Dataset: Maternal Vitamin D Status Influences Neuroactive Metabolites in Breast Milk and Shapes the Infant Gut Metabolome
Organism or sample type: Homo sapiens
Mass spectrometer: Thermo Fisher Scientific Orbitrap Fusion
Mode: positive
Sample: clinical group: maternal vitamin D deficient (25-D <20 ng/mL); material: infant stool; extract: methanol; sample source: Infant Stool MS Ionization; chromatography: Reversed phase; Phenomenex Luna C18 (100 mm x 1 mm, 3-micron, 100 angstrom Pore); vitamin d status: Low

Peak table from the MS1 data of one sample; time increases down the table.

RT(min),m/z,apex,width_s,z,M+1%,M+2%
11.43,219.123,5.0e4,9,1,14,-
11.43,480.217,3.6e4,7,-,-,-
11.43,346.161,1.5e5,8,1,15,-
11.43,231.134,9.8e4,8,1,13,-
11.43,347.218,7.0e4,14,-,-,-
11.43,205.082,3.2e4,7,-,-,-
11.44,506.307,1.2e5,9,1,33,-
11.44,332.207,3.9e4,10,1,23,-
11.45,246.147,5.5e4,8,-,-,-
11.45,371.301,3.1e4,10,-,-,-
11.47,394.197,4.7e4,7,-,-,-
11.48,279.170,3.3e4,11,-,-,-
11.49,371.192,7.4e4,9,1,23,-
11.49,516.302,3.7e4,11,1,31,-
11.49,359.229,3.1e4,18,-,-,-
11.50,432.295,3.8e4,18,-,-,-
11.50,342.191,3.2e4,11,-,-,-
11.51,387.176,1.2e5,11,-,-,-
11.51,298.222,5.1e4,8,-,-,-
11.51,289.176,4.5e4,8,-,-,-
11.51,304.129,2.8e4,8,-,-,-
11.51,253.165,5.5e4,9,1,16,-
11.51,360.177,2.8e4,7,-,-,-
11.52,391.207,3.5e4,11,-,-,-
11.53,525.266,3.0e4,8,-,-,-
11.54,381.249,3.9e4,9,1,21,-
11.55,316.223,3.1e4,8,-,-,-
11.57,353.207,8.1e4,8,1,21,-
11.57,349.183,6.1e4,8,1,21,-
11.57,374.228,6.1e4,14,1,18,-
11.57,231.113,4.7e4,7,-,-,-
11.57,431.213,3.6e4,9,-,-,-
11.57,358.197,2.8e4,12,-,-,-
11.58,302.207,8.0e4,9,1,18,-
11.58,344.254,5.8e4,12,1,21,-
11.58,586.290,5.8e4,22,1,26,-
11.58,474.712,4.0e4,9,-,-,-
11.58,617.328,3.0e4,9,-,-,-
11.58,199.988,2.8e4,70,-,-,-
11.59,346.176,4.2e4,7,1,17,-
11.59,338.171,3.0e4,11,2,30,-
11.60,373.262,9.7e4,7,-,-,-
11.60,306.137,7.4e4,9,1,17,-
11.60,345.231,7.1e4,8,-,-,-
11.60,443.229,5.9e4,8,1,17,-
11.60,283.129,3.8e4,8,-,-,-
11.60,423.224,2.9e4,8,-,-,-
11.61,394.134,5.8e4,8,1,19,-
11.61,158.003,3.4e4,264,-,-,-
11.61,336.192,2.8e4,8,-,-,-
11.62,426.177,9.7e4,7,1,22,-
11.62,639.279,4.9e4,7,1,30,-
11.62,303.170,4.0e4,12,-,-,-
11.62,253.155,3.6e4,10,2,34,-
11.63,176.972,4.6e4,92,-,-,-
11.63,635.302,4.1e4,9,1,39,-
11.63,400.250,3.8e4,7,-,-,-
11.63,642.775,3.1e4,11,-,-,-
11.64,475.207,8.0e4,8,1,28,-
11.64,371.329,6.2e4,16,-,-,-
11.65,407.189,5.3e4,10,2,49,-
11.66,241.155,7.5e4,10,2,29,-
11.66,275.139,2.9e4,8,-,-,-
11.68,443.250,3.0e4,15,-,-,-
11.69,380.181,5.1e4,8,1,26,-
11.69,220.083,3.1e4,7,-,-,-
11.71,268.658,8.2e4,8,-,-,-
11.71,226.149,4.6e4,8,-,-,-
11.71,323.196,4.1e4,8,1,18,-
11.71,278.106,3.8e4,7,-,-,-
11.72,252.143,1.2e5,10,2,27,-
11.73,386.238,2.9e4,9,-,-,-
11.74,344.207,1.3e5,9,1,19,-
11.74,182.985,1.3e5,15,1,6,-
11.74,358.207,3.2e4,8,-,-,-
11.74,341.181,2.9e4,8,-,-,-
11.75,201.008,1.8e5,13,-,-,-
11.75,428.193,1.5e5,8,1,24,-
11.75,458.297,3.4e4,7,1,21,-
11.75,200.050,3.3e4,10,-,-,-
11.76,184.005,4.3e4,8,-,-,-
11.76,269.055,4.2e4,7,-,-,-
11.76,225.032,3.0e4,9,-,-,-
11.76,162.112,3.0e4,9,-,-,-
11.77,115.964,6.8e4,447,-,-,-
11.77,425.239,4.6e4,16,1,23,-
11.77,159.969,4.3e4,11,-,-,-
11.78,433.236,1.5e5,8,1,20,-
11.78,105.001,7.7e4,8,-,-,-
11.78,230.007,3.6e4,12,-,-,-
11.78,645.806,3.2e4,8,2,67,-
11.78,227.008,3.0e4,13,-,-,-
11.78,334.140,3.0e4,9,-,-,-
11.78,117.960,2.8e4,447,-,-,-
11.79,347.200,6.5e4,8,2,36,-
11.79,593.284,4.0e4,9,1,40,-
11.79,270.170,3.6e4,8,-,-,-
11.79,218.120,3.4e4,8,2,40,-
11.79,248.034,2.7e4,8,-,-,-
11.80,393.223,6.0e4,9,1,23,-
